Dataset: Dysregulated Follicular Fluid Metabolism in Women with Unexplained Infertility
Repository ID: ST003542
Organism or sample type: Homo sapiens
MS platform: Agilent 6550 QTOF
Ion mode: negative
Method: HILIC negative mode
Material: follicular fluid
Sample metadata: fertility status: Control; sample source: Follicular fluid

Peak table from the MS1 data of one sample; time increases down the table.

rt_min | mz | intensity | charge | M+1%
16.14 | 335.9009 | 6.4e2 | - | -
16.14 | 293.1761 | 5.5e2 | - | -
16.14 | 296.9964 | 5.4e2 | - | -
16.14 | 308.0984 | 5.1e2 | - | -
16.14 | 250.9326 | 4.9e2 | - | -
16.14 | 174.0409 | 4.8e2 | - | -
16.14 | 434.9675 | 4.2e2 | - | -
16.14 | 306.0765 | 4.1e2 | - | -
16.14 | 610.0609 | 3.7e2 | - | -
16.18 | 169.0107 | 9.7e2 | - | -
16.18 | 212.9712 | 8.7e2 | - | -
16.18 | 396.8643 | 7.9e2 | - | -
16.18 | 327.0130 | 7.8e2 | - | -
16.18 | 372.8640 | 7.8e2 | - | -
16.18 | 128.0352 | 7.7e2 | - | -
16.18 | 128.0105 | 7.3e2 | - | -
16.18 | 358.9903 | 7.0e2 | - | -
16.18 | 237.9146 | 6.6e2 | - | -
16.18 | 352.8581 | 6.5e2 | - | -
16.18 | 304.9896 | 5.8e2 | - | -
16.18 | 348.8755 | 5.5e2 | - | -
16.18 | 295.8853 | 5.1e2 | - | -
16.18 | 109.0288 | 4.6e2 | - | -
16.18 | 375.0043 | 4.5e2 | - | -
16.18 | 190.0145 | 4.5e2 | - | -
16.18 | 132.9462 | 4.0e2 | - | -
16.18 | 351.0030 | 3.8e2 | - | -
16.26 | 212.9680 | 9.7e2 | - | -
16.26 | 227.0380 | 9.6e2 | - | -
16.26 | 168.9629 | 9.4e2 | - | -
16.26 | 190.9982 | 8.7e2 | - | -
16.26 | 366.8858 | 8.7e2 | - | -
16.26 | 266.9885 | 8.5e2 | - | -
16.26 | 397.2051 | 8.0e2 | - | -
16.26 | 265.1475 | 7.6e2 | - | -
16.26 | 188.9653 | 7.4e2 | - | -
16.26 | 236.9927 | 6.9e2 | - | -
16.26 | 276.0497 | 5.3e2 | - | -
16.26 | 369.0052 | 5.2e2 | - | -
16.26 | 224.9968 | 4.9e2 | - | -
16.26 | 103.9190 | 4.8e2 | - | -
16.26 | 165.0190 | 4.8e2 | - | -
16.26 | 269.8993 | 4.5e2 | - | -
16.26 | 314.9852 | 4.3e2 | - | -
16.26 | 149.0043 | 4.0e2 | - | -
16.26 | 141.0200 | 4.0e2 | - | -
16.26 | 316.8971 | 3.8e2 | - | -
16.29 | 196.9856 | 9.5e2 | - | -
16.29 | 339.1996 | 8.5e2 | - | -
16.29 | 216.9930 | 8.2e2 | - | -
16.29 | 286.9929 | 7.6e2 | - | -
16.29 | 198.9975 | 7.2e2 | - | -
16.29 | 178.9932 | 7.0e2 | - | -
16.29 | 122.9773 | 5.8e2 | - | -
16.29 | 403.0003 | 4.8e2 | - | -
16.29 | 217.9086 | 3.0e2 | - | -
16.33 | 201.1025 | 9.3e2 | - | -
16.33 | 337.8973 | 8.8e2 | - | -
16.33 | 146.9869 | 8.7e2 | - | -
16.33 | 188.9697 | 8.2e2 | - | -
16.33 | 145.0136 | 8.0e2 | - | -
16.33 | 264.9914 | 6.7e2 | - | -
16.33 | 181.0104 | 6.4e2 | - | -
16.33 | 169.8334 | 6.4e2 | - | -
16.33 | 123.0086 | 5.6e2 | - | -
16.33 | 157.0133 | 5.2e2 | - | -
16.33 | 347.0870 | 4.9e2 | - | -
16.33 | 339.8957 | 4.6e2 | - | -
16.35 | 254.9874 | 8.0e2 | - | -
16.35 | 137.0242 | 6.9e2 | - | -
16.35 | 176.9996 | 6.3e2 | - | -
16.35 | 247.0978 | 6.1e2 | - | -
16.35 | 238.9158 | 5.8e2 | - | -
16.35 | 306.9990 | 5.7e2 | - | -
16.35 | 164.9951 | 5.0e2 | - | -
16.35 | 398.8612 | 4.9e2 | - | -
16.35 | 237.9175 | 4.8e2 | - | -
16.35 | 331.9154 | 4.3e2 | - | -
16.35 | 335.0018 | 3.7e2 | - | -
16.35 | 349.0073 | 3.4e2 | - | -
16.40 | 242.9866 | 8.4e2 | - | -
16.40 | 268.9974 | 7.0e2 | - | -
16.40 | 355.0206 | 6.9e2 | - | -
16.40 | 220.9826 | 6.1e2 | - | -
16.40 | 284.9938 | 4.2e2 | - | -
16.40 | 373.0121 | 4.1e2 | - | -
16.44 | 332.9175 | 9.5e2 | - | -
16.44 | 186.9983 | 7.9e2 | - | -
16.44 | 311.9083 | 7.0e2 | - | -
16.44 | 287.9071 | 5.8e2 | - | -
16.44 | 148.9506 | 5.4e2 | - | -
16.44 | 318.8827 | 4.9e2 | - | -
16.46 | 116.9949 | 9.5e2 | - | -
16.46 | 220.9113 | 8.8e2 | - | -
16.46 | 338.8964 | 8.6e2 | - | -
16.46 | 199.9513 | 6.4e2 | - | -
16.46 | 278.9868 | 4.7e2 | - | -
16.50 | 180.9900 | 8.4e2 | - | -
16.50 | 262.9959 | 8.1e2 | - | -
16.50 | 112.9220 | 6.5e2 | - | -
16.50 | 112.9855 | 4.8e2 | - | -
16.50 | 643.2437 | 2.9e2 | - | -
16.51 | 181.9202 | 7.1e2 | - | -
16.51 | 140.9166 | 6.8e2 | - | -
16.51 | 216.9589 | 6.6e2 | - | -
16.51 | 335.8965 | 5.3e2 | - | -
16.51 | 369.0338 | 4.5e2 | - | -
16.51 | 327.0175 | 4.0e2 | - | -
16.51 | 123.0199 | 3.4e2 | - | -
16.53 | 230.9887 | 8.6e2 | - | -
16.53 | 272.9371 | 8.5e2 | - | -
16.53 | 275.9348 | 5.5e2 | - | -
16.53 | 302.9267 | 3.3e2 | - | -
16.57 | 270.8989 | 9.8e2 | - | -
16.57 | 341.0082 | 9.4e2 | - | -
16.57 | 114.9885 | 8.8e2 | - | -
16.57 | 138.9184 | 7.9e2 | - | -
16.57 | 250.9937 | 6.4e2 | - | -
16.57 | 278.9304 | 6.1e2 | - | -
16.57 | 230.9840 | 6.1e2 | - | -
16.57 | 220.9858 | 4.8e2 | - | -
16.57 | 269.9669 | 4.6e2 | - | -
16.57 | 194.9826 | 3.5e2 | - | -
16.62 | 177.9024 | 8.8e2 | - | -
16.62 | 212.9697 | 6.4e2 | - | -
16.62 | 177.0376 | 4.5e2 | - | -
16.62 | 150.8600 | 4.4e2 | - | -
16.62 | 127.0397 | 3.7e2 | - | -
16.71 | 118.9802 | 7.8e2 | - | -
16.71 | 151.9185 | 6.1e2 | - | -
16.71 | 236.9935 | 5.0e2 | - | -
16.71 | 254.7694 | 4.4e2 | - | -
16.71 | 337.9277 | 4.2e2 | - | -
16.71 | 304.9143 | 4.2e2 | - | -
16.71 | 254.9400 | 4.1e2 | - | -
16.71 | 301.8192 | 4.1e2 | - | -
16.74 | 283.2639 | 7.3e2 | - | -
16.74 | 126.9030 | 7.1e2 | - | -
16.74 | 198.8736 | 5.1e2 | - | -
16.80 | 196.8749 | 7.6e2 | - | -
16.80 | 252.9409 | 7.0e2 | - | -
16.80 | 333.7991 | 5.7e2 | - | -
16.80 | 375.8976 | 5.7e2 | - | -
16.80 | 127.0019 | 5.6e2 | - | -
16.80 | 178.9449 | 4.7e2 | - | -
16.80 | 157.8630 | 4.5e2 | - | -
16.80 | 271.9661 | 4.0e2 | - | -
16.80 | 137.0223 | 3.4e2 | - | -
16.84 | 201.8335 | 9.1e2 | - | -
16.84 | 248.0445 | 9.1e2 | - | -
16.84 | 146.9605 | 8.9e2 | - | -
16.84 | 337.9254 | 8.1e2 | - | -
16.88 | 179.8416 | 6.3e2 | - | -
16.88 | 401.0033 | 5.5e2 | - | -
16.88 | 261.8926 | 5.5e2 | - | -
16.88 | 215.0094 | 4.1e2 | - | -
16.90 | 167.8334 | 9.9e2 | - | -
16.90 | 339.0162 | 5.5e2 | - | -
16.90 | 130.0669 | 4.2e2 | - | -
16.90 | 281.0681 | 3.7e2 | - | -
16.91 | 202.8023 | 4.2e2 | - | -
16.93 | 143.8866 | 5.6e2 | - | -
16.93 | 345.0889 | 4.5e2 | - | -
16.93 | 301.8845 | 3.0e2 | - | -
16.97 | 203.7994 | 8.0e2 | - | -
16.97 | 193.0513 | 4.5e2 | - | -
17.09 | 198.9240 | 6.7e2 | - | -
17.09 | 123.0084 | 6.4e2 | - | -
17.09 | 180.8616 | 4.7e2 | - | -
17.11 | 125.0240 | 8.2e2 | - | -
17.11 | 146.9003 | 4.9e2 | - | -
17.11 | 302.7033 | 4.9e2 | - | -
17.11 | 438.5629 | 4.5e2 | - | -
17.13 | 154.9331 | 9.9e2 | - | -
17.13 | 442.5604 | 9.8e2 | - | -
17.13 | 110.9413 | 9.8e2 | - | -
17.13 | 310.6913 | 9.0e2 | - | -
17.13 | 138.8690 | 8.6e2 | - | -
17.13 | 440.5648 | 8.3e2 | - | -
17.13 | 156.9291 | 6.8e2 | - | -
17.13 | 146.0246 | 6.1e2 | - | -
17.13 | 448.5535 | 5.9e2 | - | -
17.13 | 148.8989 | 5.3e2 | - | -
17.13 | 144.9033 | 5.0e2 | - | -
17.16 | 446.5542 | 8.3e2 | - | -
17.16 | 440.5613 | 6.7e2 | - | -
17.16 | 158.9097 | 5.9e2 | - | -
17.16 | 312.6895 | 5.4e2 | - | -
17.16 | 194.8679 | 4.6e2 | - | -
17.16 | 102.9103 | 4.6e2 | - | -
17.16 | 178.8643 | 4.3e2 | - | -
17.16 | 182.8586 | 3.7e2 | - | -
17.20 | 192.8714 | 6.7e2 | - | -
17.20 | 114.9375 | 5.0e2 | - | -
17.20 | 114.9885 | 3.5e2 | - | -
17.20 | 180.9744 | 3.3e2 | - | -
17.24 | 141.8904 | 8.2e2 | - | -
17.24 | 127.0034 | 5.6e2 | - | -
17.28 | 263.8897 | 3.4e2 | - | -
17.37 | 180.9716 | 6.0e2 | - | -
17.43 | 244.8093 | 3.9e2 | - | -
17.45 | 141.8688 | 6.1e2 | - | -
17.45 | 152.8827 | 4.1e2 | - | -
17.47 | 216.8075 | 6.5e2 | - | -
17.47 | 256.7701 | 6.0e2 | - | -
17.48 | 303.0511 | 7.4e2 | - | -
17.48 | 299.9523 | 6.5e2 | - | -
17.48 | 143.8655 | 5.6e2 | - | -
17.48 | 146.9393 | 4.9e2 | - | -
17.50 | 198.9540 | 9.0e2 | - | -
17.50 | 138.9195 | 5.5e2 | - | -
17.52 | 218.8051 | 8.2e2 | - | -
17.52 | 158.9753 | 5.7e2 | - | -
17.52 | 177.0342 | 5.6e2 | - | -
17.52 | 127.0033 | 3.9e2 | - | -
17.55 | 406.9025 | 5.6e2 | - | -
17.59 | 220.8118 | 9.3e2 | - | -
17.59 | 208.9122 | 6.5e2 | - | -
17.59 | 224.8405 | 3.5e2 | - | -
17.61 | 202.8017 | 5.4e2 | - | -
17.61 | 200.9208 | 5.3e2 | - | -
17.61 | 122.0244 | 3.7e2 | - | -
17.68 | 218.8082 | 8.9e2 | - | -
17.70 | 158.9782 | 8.0e2 | - | -
17.70 | 150.9825 | 4.3e2 | - | -
17.70 | 158.9539 | 4.0e2 | - | -
17.70 | 270.9639 | 3.7e2 | - | -
17.72 | 154.9574 | 6.9e2 | - | -
17.72 | 261.8925 | 4.8e2 | - | -
17.72 | 202.8294 | 4.3e2 | - | -
17.72 | 185.8735 | 3.5e2 | - | -
17.75 | 172.9581 | 6.3e2 | - | -
17.75 | 111.0092 | 4.9e2 | - | -
17.79 | 154.9300 | 7.3e2 | - | -
17.79 | 193.0528 | 7.2e2 | - | -
17.79 | 112.9851 | 6.5e2 | - | -
17.79 | 121.0290 | 5.7e2 | - | -
17.79 | 159.8456 | 4.4e2 | - | -
17.79 | 171.0185 | 4.2e2 | - | -
17.79 | 254.7692 | 3.4e2 | - | -
17.83 | 141.8689 | 6.4e2 | - | -
17.83 | 250.9028 | 3.6e2 | - | -
17.83 | 316.8793 | 3.1e2 | - | -
17.84 | 158.8923 | 4.4e2 | - | -
17.86 | 260.9314 | 8.9e2 | - | -
17.86 | 296.9082 | 8.2e2 | - | -
17.86 | 258.9205 | 7.0e2 | - | -
17.86 | 254.9368 | 3.6e2 | - | -
17.88 | 218.8033 | 6.5e2 | - | -
17.88 | 375.9001 | 4.9e2 | - | -
17.91 | 325.0182 | 5.2e2 | - | -
17.91 | 345.0885 | 4.6e2 | - | -
17.91 | 208.9349 | 3.8e2 | - | -
17.94 | 337.9252 | 6.2e2 | - | -
17.99 | 220.9276 | 6.5e2 | - | -
17.99 | 156.9546 | 5.8e2 | - | -
17.99 | 113.0239 | 3.6e2 | - | -
18.00 | 280.9376 | 9.7e2 | - | -
18.00 | 248.9246 | 3.9e2 | - | -
18.00 | 202.8032 | 2.9e2 | - | -
18.02 | 134.8935 | 8.5e2 | - | -
18.02 | 268.8002 | 5.3e2 | - | -
18.04 | 154.9593 | 7.2e2 | - | -
18.04 | 270.7952 | 4.0e2 | - | -
18.04 | 206.8229 | 3.5e2 | - | -
18.05 | 140.9178 | 5.0e2 | - | -
18.05 | 123.0092 | 4.9e2 | - | -
18.07 | 260.9305 | 9.4e2 | - | -
18.07 | 256.7694 | 7.2e2 | - | -
18.07 | 356.9203 | 6.1e2 | - | -
18.07 | 346.8904 | 4.5e2 | - | -
18.09 | 256.9550 | 8.2e2 | - | -
18.09 | 182.9491 | 7.6e2 | - | -
18.09 | 216.8084 | 5.6e2 | - | -
18.09 | 270.9087 | 4.4e2 | - | -
18.09 | 261.8921 | 3.8e2 | - | -
18.12 | 268.9674 | 5.6e2 | - | -
18.12 | 172.9535 | 5.4e2 | - | -
18.12 | 263.8899 | 3.8e2 | - | -
18.12 | 122.8934 | 3.5e2 | - | -
18.18 | 175.8255 | 8.6e2 | - | -
18.20 | 266.8007 | 3.5e2 | - | -
18.22 | 138.9209 | 6.2e2 | - | -
18.22 | 203.8320 | 6.1e2 | - | -
18.22 | 150.9822 | 4.3e2 | - | -
18.22 | 158.9511 | 4.3e2 | - | -
18.25 | 162.0165 | 6.8e2 | - | -
18.25 | 220.9263 | 6.5e2 | - | -
18.25 | 250.9022 | 3.2e2 | - | -
18.27 | 150.8865 | 7.3e2 | - | -
18.27 | 222.8068 | 6.1e2 | - | -
18.27 | 120.9372 | 4.4e2 | - | -
18.27 | 254.9363 | 3.9e2 | - | -
18.28 | 143.8668 | 4.8e2 | - | -
18.28 | 121.0288 | 4.4e2 | - | -
18.28 | 111.0091 | 3.6e2 | - | -
18.32 | 152.8835 | 6.5e2 | - | -
18.32 | 315.8339 | 4.2e2 | - | -
18.36 | 177.0412 | 5.1e2 | - | -
18.38 | 152.9757 | 7.3e2 | - | -
18.38 | 220.9279 | 4.8e2 | - | -
18.38 | 214.9247 | 3.3e2 | - | -
18.40 | 264.7810 | 8.2e2 | - | -
18.40 | 116.0335 | 4.9e2 | - | -
18.41 | 268.7986 | 6.2e2 | - | -
18.41 | 254.7701 | 4.9e2 | - | -
18.41 | 127.0402 | 3.8e2 | - | -
18.41 | 356.9894 | 3.0e2 | - | -
18.41 | 104.9567 | 2.7e2 | - | -
18.43 | 256.9555 | 9.6e2 | - | -
18.43 | 196.9428 | 6.6e2 | - | -
18.43 | 110.9076 | 4.2e2 | - | -
18.45 | 330.9176 | 8.5e2 | - | -
18.45 | 202.8271 | 7.8e2 | - | -
18.45 | 270.9086 | 6.7e2 | - | -
18.45 | 325.0187 | 4.2e2 | - | -
18.48 | 260.7865 | 8.4e2 | - | -
18.51 | 154.9591 | 9.3e2 | - | -
18.51 | 177.0407 | 4.6e2 | - | -
18.56 | 176.0412 | 8.1e2 | - | -
18.56 | 232.9265 | 6.5e2 | - | -
18.56 | 346.8901 | 4.6e2 | - | -
18.56 | 210.8412 | 4.3e2 | - | -
18.58 | 158.9789 | 6.7e2 | - | -
18.58 | 162.0192 | 6.3e2 | - | -
18.58 | 258.7660 | 5.7e2 | - | -
18.58 | 270.9635 | 3.3e2 | - | -
18.58 | 122.8937 | 3.0e2 | - | -
18.59 | 152.9782 | 7.7e2 | - | -
18.59 | 208.9337 | 5.5e2 | - | -
18.59 | 159.8443 | 4.5e2 | - | -
18.59 | 132.9934 | 3.6e2 | - | -
18.63 | 129.8925 | 8.1e2 | - | -
18.63 | 305.0489 | 2.6e2 | - | -
18.65 | 256.7694 | 7.3e2 | - | -
18.65 | 283.2641 | 5.6e2 | - | -
18.69 | 172.9565 | 6.0e2 | - | -
18.69 | 255.2319 | 5.4e2 | - | -
18.71 | 262.8564 | 6.2e2 | - | -
18.71 | 202.8024 | 3.9e2 | - | -
18.71 | 185.8783 | 3.6e2 | - | -
18.75 | 177.8439 | 6.0e2 | - | -
18.75 | 202.9170 | 4.3e2 | - | -
18.75 | 266.8041 | 4.0e2 | - | -
18.77 | 200.9207 | 8.8e2 | - | -
18.77 | 268.8002 | 7.2e2 | - | -
18.77 | 316.8765 | 7.0e2 | - | -
18.77 | 257.0685 | 5.7e2 | - | -
18.77 | 123.0083 | 5.1e2 | - | -
18.77 | 341.8305 | 4.2e2 | - | -
18.77 | 299.8265 | 3.9e2 | - | -
18.79 | 143.8641 | 4.2e2 | - | -
18.80 | 140.9179 | 5.5e2 | - | -
18.80 | 146.9386 | 4.2e2 | - | -
18.82 | 217.8450 | 9.0e2 | - | -
18.82 | 134.8931 | 7.8e2 | - | -
18.82 | 263.8486 | 7.4e2 | - | -
18.84 | 198.9516 | 7.6e2 | - | -
18.84 | 270.7975 | 4.8e2 | - | -
18.84 | 185.8751 | 4.3e2 | - | -
18.85 | 175.8270 | 8.3e2 | - | -
18.85 | 234.9313 | 7.8e2 | - | -
18.85 | 204.9583 | 4.9e2 | - | -
18.89 | 112.9853 | 8.8e2 | - | -
18.89 | 131.8897 | 6.2e2 | - | -
18.95 | 274.9793 | 3.1e2 | - | -
18.96 | 249.0389 | 9.6e2 | - | -
18.96 | 263.8518 | 9.1e2 | - | -
18.96 | 204.8249 | 7.3e2 | - | -
18.96 | 202.8296 | 5.3e2 | - | -
18.96 | 146.0248 | 4.7e2 | - | -
18.96 | 346.8886 | 4.1e2 | - | -
18.96 | 170.9893 | 3.7e2 | - | -
18.98 | 150.9830 | 5.2e2 | - | -
18.98 | 178.8245 | 4.1e2 | - | -
19.00 | 228.9599 | 9.9e2 | - | -
19.00 | 311.8821 | 7.5e2 | - | -
19.00 | 265.8494 | 7.3e2 | - | -
19.00 | 204.9558 | 5.9e2 | - | -
19.00 | 301.8258 | 4.0e2 | - | -
19.00 | 320.7439 | 3.7e2 | - | -
19.01 | 121.0290 | 5.6e2 | - | -
19.01 | 208.9352 | 5.3e2 | - | -
19.01 | 148.9493 | 5.3e2 | - | -
19.03 | 152.9781 | 7.5e2 | - | -
19.03 | 171.0204 | 4.5e2 | - | -
19.03 | 127.0032 | 4.4e2 | - | -
19.03 | 283.2629 | 3.2e2 | - | -
19.05 | 127.0397 | 5.4e2 | - | -
19.05 | 198.9392 | 4.5e2 | - | -
19.08 | 482.1014 | 7.8e2 | - | -
19.08 | 256.9537 | 6.3e2 | - | -
19.12 | 313.8789 | 7.5e2 | - | -
19.12 | 228.9895 | 3.7e2 | - | -
19.12 | 126.8810 | 3.1e2 | - | -
19.14 | 146.0454 | 8.3e2 | - | -
19.14 | 317.8299 | 4.5e2 | - | -
19.15 | 137.0255 | 5.2e2 | - | -
19.15 | 206.8345 | 4.0e2 | - | -
19.17 | 202.7993 | 7.0e2 | - | -
